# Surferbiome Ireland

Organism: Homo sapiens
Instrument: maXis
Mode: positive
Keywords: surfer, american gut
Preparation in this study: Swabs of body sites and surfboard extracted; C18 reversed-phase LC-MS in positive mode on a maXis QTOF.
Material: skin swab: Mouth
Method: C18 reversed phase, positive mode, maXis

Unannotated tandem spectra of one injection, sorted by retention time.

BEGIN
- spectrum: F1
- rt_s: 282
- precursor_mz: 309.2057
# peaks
309.2021=1000
293.2147=372
291.1928=370
275.2004=362
290.1770=362
149.0587=326
99.0800=313
109.0635=292
123.0778=269
123.1213=233
194.1568=220
267.1860=212
107.0880=199
136.0889=199
203.0987=199
131.0919=194
95.0827=191
248.1276=191
168.0643=189
182.1125=189
307.1709=186
97.0289=183
165.0959=183
184.0868=183
143.1108=181
141.0943=178
290.2230=178
161.0900=176
END

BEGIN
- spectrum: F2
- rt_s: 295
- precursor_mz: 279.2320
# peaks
279.2291=1000
167.1020=397
139.1140=372
109.1166=320
145.0604=308
83.0874=299
163.0781=279
140.1091=275
151.0855=271
181.0893=271
238.0895=271
194.1181=267
85.0705=263
209.1145=263
153.1252=259
133.1025=255
263.1660=255
219.0639=247
244.2075=247
141.0873=239
146.1012=239
172.0434=239
263.1402=239
94.0621=231
153.0982=231
233.2224=231
91.0505=227
113.0585=227
END

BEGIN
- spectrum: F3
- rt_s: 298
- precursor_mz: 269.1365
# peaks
269.1358=1000
251.1610=129
251.1953=118
149.0617=111
157.0214=96
267.2025=86
125.0960=79
197.1319=76
111.0751=75
233.0949=75
87.0417=74
121.1005=74
126.0943=70
267.1536=70
123.0835=68
195.1053=68
199.1493=68
112.0893=66
111.1191=65
129.0923=65
109.0999=64
130.1288=64
193.1003=64
247.0581=64
188.1574=63
95.0886=62
117.0508=62
249.1465=62
END

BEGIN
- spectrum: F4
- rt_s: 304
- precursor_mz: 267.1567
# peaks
267.1571=1000
222.1876=154
113.1102=140
258.2392=140
239.2256=128
130.1219=124
223.1695=124
251.1814=119
159.1182=117
173.0983=116
133.0974=112
223.1368=112
207.2129=109
111.0771=107
117.0680=105
154.1230=103
186.1152=102
209.1187=100
138.0578=98
99.0781=96
176.1189=96
145.0675=93
127.1124=89
181.0732=89
181.0946=89
191.1412=89
203.1384=86
99.0425=84
END

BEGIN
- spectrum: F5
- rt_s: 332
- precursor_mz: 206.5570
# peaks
105.0324=1000
94.0631=458
142.0783=453
195.0570=374
179.0036=335
180.0075=335
204.0489=325
191.1000=310
164.1064=305
190.0545=305
196.1224=296
135.0520=291
160.9902=291
148.9793=266
97.0995=261
131.0533=256
161.9946=256
197.0158=246
192.9704=222
147.1145=177
164.1370=138
110.9494=133
196.2008=54
END

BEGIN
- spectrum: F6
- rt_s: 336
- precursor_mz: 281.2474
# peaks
263.2387=1000
123.0809=827
281.2441=759
163.1528=710
148.1192=654
245.2233=642
246.2369=617
147.1135=599
133.0975=593
179.1401=562
149.0618=488
139.1453=444
198.1098=444
107.0437=438
125.1333=438
115.0736=432
167.1455=432
175.1557=426
264.8744=414
83.0883=401
141.0909=401
165.1234=401
205.7846=401
169.1251=395
181.0865=395
264.2245=389
106.0711=383
98.1030=376
END

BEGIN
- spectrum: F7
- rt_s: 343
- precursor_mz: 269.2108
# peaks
269.2068=1000
251.1999=395
198.0902=292
235.2087=272
141.0990=252
99.0789=236
192.1014=233
106.0363=219
187.0084=209
191.1796=206
193.1222=206
194.0902=206
251.1710=206
95.0303=203
151.1024=203
233.1432=203
125.0899=199
105.0336=196
119.0810=196
189.1593=196
151.1440=189
171.1318=189
252.1995=186
113.0636=183
113.0974=183
149.0544=176
161.1282=173
173.0956=173
END

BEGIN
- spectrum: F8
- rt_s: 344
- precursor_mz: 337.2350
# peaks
337.2353=1000
335.2169=169
195.1022=109
245.1555=103
248.2151=92
179.1229=91
261.2599=91
184.9318=88
308.0316=86
169.1172=84
223.1002=84
149.0623=82
219.1724=82
222.0807=82
176.0693=81
233.8143=81
285.1708=81
81.0708=79
291.1704=79
185.1941=78
281.1068=78
163.1095=77
219.0753=77
211.1687=75
238.1719=75
243.1614=74
181.0890=73
250.7583=73
END

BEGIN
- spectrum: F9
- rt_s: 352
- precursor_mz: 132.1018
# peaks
132.1037=1000
86.0958=792
105.0682=189
END

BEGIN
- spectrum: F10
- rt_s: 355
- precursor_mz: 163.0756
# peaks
105.0363=1000
163.0769=909
106.0359=365
93.0698=320
139.9796=260
85.0190=68
105.0621=50
END

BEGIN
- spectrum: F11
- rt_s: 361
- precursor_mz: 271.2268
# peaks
271.2291=1000
253.2195=258
95.0845=194
85.0642=193
81.0684=188
139.1109=180
123.1189=162
155.1065=149
155.1448=147
153.1298=143
217.1985=138
252.2042=125
151.1111=120
181.1237=120
147.1180=112
210.1098=112
177.0960=107
202.0459=107
166.1727=105
101.1064=104
109.0976=104
123.0830=100
199.1433=100
181.0889=99
87.0415=97
113.0960=97
137.0947=96
83.0520=94
END

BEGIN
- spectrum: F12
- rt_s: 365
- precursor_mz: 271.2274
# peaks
271.2304=1000
110.1028=279
123.1145=264
127.1077=243
113.0921=224
95.0855=218
111.1131=218
235.2014=183
134.9156=151
111.1314=149
121.0981=145
109.1039=136
226.2293=136
139.0768=134
149.0616=132
141.1792=130
173.8730=130
149.1466=126
125.0965=124
125.1365=124
147.1143=122
255.2036=122
151.1537=119
253.1739=119
137.1064=117
83.0836=115
206.1991=113
217.1962=113
END

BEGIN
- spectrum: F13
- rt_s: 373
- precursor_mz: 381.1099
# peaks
381.1135=1000
195.1210=348
185.0481=209
193.1194=202
195.1412=199
165.0958=196
103.0526=191
269.2271=186
113.1016=183
360.6656=181
247.1672=173
98.9830=165
379.2455=165
361.2623=162
347.1811=157
335.2516=154
164.1114=152
203.1892=152
156.1531=149
181.1399=147
363.3000=147
89.0561=139
99.0424=139
179.0538=139
329.2731=136
351.1928=136
362.2453=134
363.2499=134
END

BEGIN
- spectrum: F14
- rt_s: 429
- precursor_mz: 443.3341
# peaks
443.3356=1000
355.2117=53
233.0783=37
225.0740=36
441.3336=32
423.3435=31
407.3380=30
389.1810=29
243.0809=26
427.3532=24
429.3328=23
163.1071=23
281.1399=22
257.1636=18
123.0815=18
237.1668=18
319.2401=18
441.3557=17
199.1484=17
107.0848=17
425.3285=17
271.1716=17
426.3570=17
129.0921=17
241.9664=17
409.3401=17
261.1894=16
137.1335=16
END

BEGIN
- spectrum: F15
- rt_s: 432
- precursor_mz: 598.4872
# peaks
598.4835=1000
581.4641=432
133.0854=401
582.4697=245
99.0819=230
97.1005=208
177.1136=200
277.2053=182
451.2938=178
595.3934=165
155.1808=163
399.3617=163
259.1788=160
407.2980=152
241.1970=143
271.2660=143
236.1148=141
579.3094=141
413.7285=139
595.8799=137
294.1527=132
415.2525=132
453.1960=132
201.0893=128
131.0739=126
180.0899=126
400.2507=126
400.3637=126
END

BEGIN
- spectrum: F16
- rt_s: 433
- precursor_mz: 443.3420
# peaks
443.3443=1000
409.3352=93
365.3138=91
423.3644=77
407.3340=73
233.0751=68
381.3064=68
237.1652=65
441.3867=65
285.2000=64
425.3416=63
441.3298=63
281.2416=60
201.1283=55
115.0401=50
401.3417=50
428.3622=49
359.2253=48
205.2062=45
296.1783=44
289.1798=43
305.1605=43
79.0569=42
343.3365=42
85.0998=42
400.2473=42
161.0901=41
222.8459=40
END

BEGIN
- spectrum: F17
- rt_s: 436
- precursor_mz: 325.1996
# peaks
325.1994=1000
307.2647=233
123.0815=196
197.1624=129
201.1683=119
111.1183=114
162.1210=113
289.2403=113
291.2778=113
309.2225=113
95.0850=109
176.1504=109
165.0881=106
177.1332=104
149.1030=101
145.1009=100
277.2773=98
178.1294=96
167.1043=92
189.1729=92
257.0297=92
274.9421=92
309.2709=92
121.0457=88
323.1606=88
98.9850=87
292.7465=87
151.1073=85
END

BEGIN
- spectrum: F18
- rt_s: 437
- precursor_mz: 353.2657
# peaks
353.2673=1000
296.2925=137
331.2994=96
83.0854=79
105.0315=79
155.1412=70
307.0904=64
97.1033=63
223.0534=62
118.0874=62
151.0937=57
351.2124=57
266.9650=56
338.3158=56
165.1239=53
179.1017=53
227.1452=51
333.2890=51
351.2514=50
332.2084=49
335.2079=48
163.1070=46
335.2875=46
263.2494=44
97.0661=43
109.0998=43
230.1419=43
152.1034=42
END

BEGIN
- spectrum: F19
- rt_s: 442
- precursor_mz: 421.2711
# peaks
183.0413=1000
180.9911=414
133.0844=219
155.0120=209
184.0488=161
320.2137=135
311.1249=130
199.0014=113
353.2705=113
419.3525=113
135.1198=110
203.1806=106
239.1452=106
173.0614=105
127.0763=103
370.3828=103
215.0921=99
367.1878=97
406.3593=97
76.9500=96
419.3049=94
312.1269=93
182.9690=90
183.0806=90
255.1463=90
224.1293=88
238.0614=88
316.2210=88
END

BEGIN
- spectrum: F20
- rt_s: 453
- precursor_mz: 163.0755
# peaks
105.0339=1000
163.0770=955
84.9567=236
120.0765=207
147.0950=191
END

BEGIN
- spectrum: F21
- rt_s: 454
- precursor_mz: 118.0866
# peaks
118.0869=1000
82.8791=137
END

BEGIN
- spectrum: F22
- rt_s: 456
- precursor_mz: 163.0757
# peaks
163.0736=1000
105.0307=418
119.0833=273
124.0982=74
END

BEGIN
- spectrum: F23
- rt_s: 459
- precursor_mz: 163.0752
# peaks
163.0790=1000
105.0327=684
114.9504=204
END

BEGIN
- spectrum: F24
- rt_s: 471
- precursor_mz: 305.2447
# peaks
190.1583=1000
145.0936=921
238.0829=908
113.0592=842
137.0947=789
161.1328=750
289.2909=671
109.1060=618
288.1965=605
149.1344=592
263.1171=592
89.0210=566
241.0488=566
249.1303=553
107.0744=513
183.2111=487
273.1189=395
301.9357=382
END

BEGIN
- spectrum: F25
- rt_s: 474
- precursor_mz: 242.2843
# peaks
242.2823=1000
225.1693=117
195.1689=104
147.1216=92
225.1424=92
92.1076=51
END

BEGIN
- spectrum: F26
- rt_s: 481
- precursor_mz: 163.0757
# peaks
163.0737=1000
105.0322=481
110.0924=351
132.9693=266
121.0368=252
114.9525=234
148.0876=234
133.8349=126
135.8778=28
END

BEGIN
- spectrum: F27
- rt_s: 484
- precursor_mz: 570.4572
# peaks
570.4604=1000
133.0871=679
553.4328=538
523.4285=300
177.1132=279
293.2128=229
141.0966=224
301.2042=215
239.1424=206
121.0698=203
470.3289=203
551.4391=203
163.1452=200
227.1304=200
325.2887=197
349.2919=197
221.1372=191
115.0805=188
353.2186=188
568.3770=188
265.1644=185
313.2768=185
554.4278=185
239.0103=182
399.2932=182
85.0796=179
233.0764=179
107.0827=177
END

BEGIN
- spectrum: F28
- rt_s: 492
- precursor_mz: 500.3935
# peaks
465.3570=1000
209.1182=474
466.3584=356
227.1281=352
149.0604=234
210.1214=193
459.3224=177
467.3807=131
191.1071=130
481.3595=117
167.1110=111
500.4001=107
139.0358=103
482.3986=103
183.2248=98
211.1371=97
225.1754=95
466.4314=95
125.1011=94
156.0886=94
168.1055=94
177.1677=94
245.1433=93
450.3616=93
324.2499=91
147.1193=87
179.1072=87
211.1140=87
END

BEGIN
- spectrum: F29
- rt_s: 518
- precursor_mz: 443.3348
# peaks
443.3351=1000
233.0798=196
441.3197=174
315.1020=144
137.0972=133
107.0849=120
199.1660=111
441.3508=109
177.2101=107
127.0586=106
234.0760=104
272.1674=103
429.3802=103
119.0832=101
100.0857=98
109.0978=98
423.3381=96
187.1525=95
328.8081=95
259.0255=93
353.3233=93
179.0636=92
247.2017=90
247.9304=88
95.0788=87
389.1725=87
197.2127=85
240.2289=85
END

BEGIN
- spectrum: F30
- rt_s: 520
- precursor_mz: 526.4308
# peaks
526.4263=1000
493.3837=881
509.4024=787
186.1282=759
209.1126=684
510.4023=632
447.2953=597
149.0905=506
511.3985=486
494.3883=431
389.2491=427
210.1311=403
177.1103=387
133.0889=364
221.1378=364
505.3361=336
129.0746=332
337.0988=332
215.1435=328
134.1177=312
95.0476=300
176.7865=300
512.4030=300
93.0734=296
109.1023=292
99.0857=285
262.2147=281
319.1862=269
END

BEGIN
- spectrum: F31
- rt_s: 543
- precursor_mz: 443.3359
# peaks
443.3355=1000
333.1096=130
389.1826=117
179.0638=109
259.0414=97
271.1582=92
132.1066=79
297.1367=79
207.0239=75
109.0770=74
143.1084=72
441.3265=72
207.1670=70
427.3148=70
175.1362=69
233.0762=69
216.9738=68
312.2115=67
435.8090=67
235.1050=64
399.2415=64
159.1381=63
243.1119=63
345.1692=63
326.0132=62
335.1134=62
231.0385=61
277.0689=61
END

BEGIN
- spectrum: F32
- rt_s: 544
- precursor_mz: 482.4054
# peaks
465.3807=1000
482.4067=583
466.3849=354
131.0670=320
271.2710=257
133.0980=247
183.0447=199
283.1741=199
337.1057=199
215.0955=178
179.1313=165
465.4572=165
222.1996=163
135.1168=157
122.0694=144
249.1529=144
316.8478=144
155.1762=139
439.2775=139
338.1081=131
171.1477=129
373.2047=129
164.0811=126
183.2115=123
90.0589=121
123.8747=121
158.9654=121
445.3770=121
END

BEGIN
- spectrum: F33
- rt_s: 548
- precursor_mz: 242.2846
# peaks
242.2849=1000
188.1408=89
134.0834=87
165.0907=80
186.1096=75
184.0759=70
223.1306=63
159.1030=62
187.0790=60
149.0908=55
223.1603=55
227.1332=55
207.1412=49
201.1232=43
END

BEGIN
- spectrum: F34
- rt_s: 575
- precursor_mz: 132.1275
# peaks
132.1275=1000
86.1123=701
86.0723=184
120.9594=148
85.8954=109
86.0355=72
87.1120=53
END

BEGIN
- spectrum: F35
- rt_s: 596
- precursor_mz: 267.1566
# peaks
267.1571=1000
185.1723=290
187.1032=281
244.0454=245
149.0567=237
151.1144=205
123.0395=201
241.1011=196
129.8859=192
249.1365=183
210.9981=179
209.1139=112
END

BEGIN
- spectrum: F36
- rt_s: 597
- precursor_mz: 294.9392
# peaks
226.9511=1000
90.9758=508
158.9635=336
172.0858=292
227.1390=203
176.0922=197
280.1543=194
169.0524=181
133.1297=171
252.1356=168
166.0779=162
233.2310=162
254.1382=162
177.0140=156
120.1026=146
253.1973=140
251.1833=130
140.1206=127
166.1368=127
213.1200=124
228.9521=124
165.1289=117
213.2099=102
259.2043=89
161.1050=86
289.7169=73
237.1023=57
END

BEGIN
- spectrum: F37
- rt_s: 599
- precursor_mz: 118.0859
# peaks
118.0859=1000
113.9403=230
114.9595=201
75.0559=194
89.9927=184
115.9607=184
113.9636=174
99.9525=109
END
